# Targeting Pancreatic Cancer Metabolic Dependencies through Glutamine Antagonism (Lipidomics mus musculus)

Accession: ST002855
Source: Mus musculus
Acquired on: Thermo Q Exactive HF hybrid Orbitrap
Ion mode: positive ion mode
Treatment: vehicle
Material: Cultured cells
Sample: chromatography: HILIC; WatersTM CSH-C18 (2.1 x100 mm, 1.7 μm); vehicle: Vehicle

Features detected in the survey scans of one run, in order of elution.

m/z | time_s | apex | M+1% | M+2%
535.1693 | 111 | 1.5e4 | - | -
384.2434 | 112 | 6.8e4 | 24 | -
491.1123 | 112 | 6.0e4 | 17 | 9
456.1401 | 112 | 5.6e4 | 21 | -
429.1217 | 112 | 3.5e4 | - | -
513.0943 | 112 | 3.4e4 | - | -
719.3368 | 112 | 3.2e4 | 42 | -
387.1367 | 112 | 3.1e4 | - | -
412.1895 | 112 | 2.9e4 | 21 | -
506.3534 | 112 | 1.5e4 | 38 | -
598.0716 | 112 | 1.3e4 | 56 | -
461.3584 | 114 | 1.6e5 | 22 | -
425.2875 | 114 | 1.0e5 | 23 | -
403.3055 | 114 | 7.6e4 | 24 | -
453.1657 | 114 | 4.6e4 | 20 | -
491.1220 | 114 | 1.7e4 | - | -
431.1188 | 114 | 1.5e4 | - | -
351.1942 | 115 | 5.6e4 | 22 | -
438.3793 | 115 | 3.6e4 | 25 | -
514.0988 | 115 | 2.3e4 | 18 | 23
446.3171 | 116 | 5.5e4 | 33 | -
375.2431 | 116 | 2.8e4 | 31 | -
433.2961 | 116 | 1.7e4 | - | -
435.3683 | 116 | 1.4e4 | - | -
384.2533 | 118 | 2.9e4 | - | -
504.3237 | 118 | 2.2e4 | 28 | -
633.3958 | 118 | 1.9e4 | 59 | -
460.3322 | 118 | 1.8e4 | - | -
429.2904 | 119 | 4.4e4 | 26 | 49
388.2822 | 119 | 2.4e4 | 31 | -
363.2893 | 119 | 2.0e4 | 25 | -
394.3531 | 119 | 1.8e4 | - | -
355.2168 | 120 | 1.3e5 | 27 | 4
430.2857 | 121 | 7.8e4 | 28 | -
639.4428 | 121 | 1.5e4 | 42 | -
711.6405 | 123 | 6.8e4 | 54 | -
691.6254 | 123 | 2.7e4 | 47 | -
643.2838 | 123 | 2.5e4 | 33 | -
913.8163 | 123 | 2.0e4 | 59 | -
378.2405 | 123 | 1.9e4 | - | -
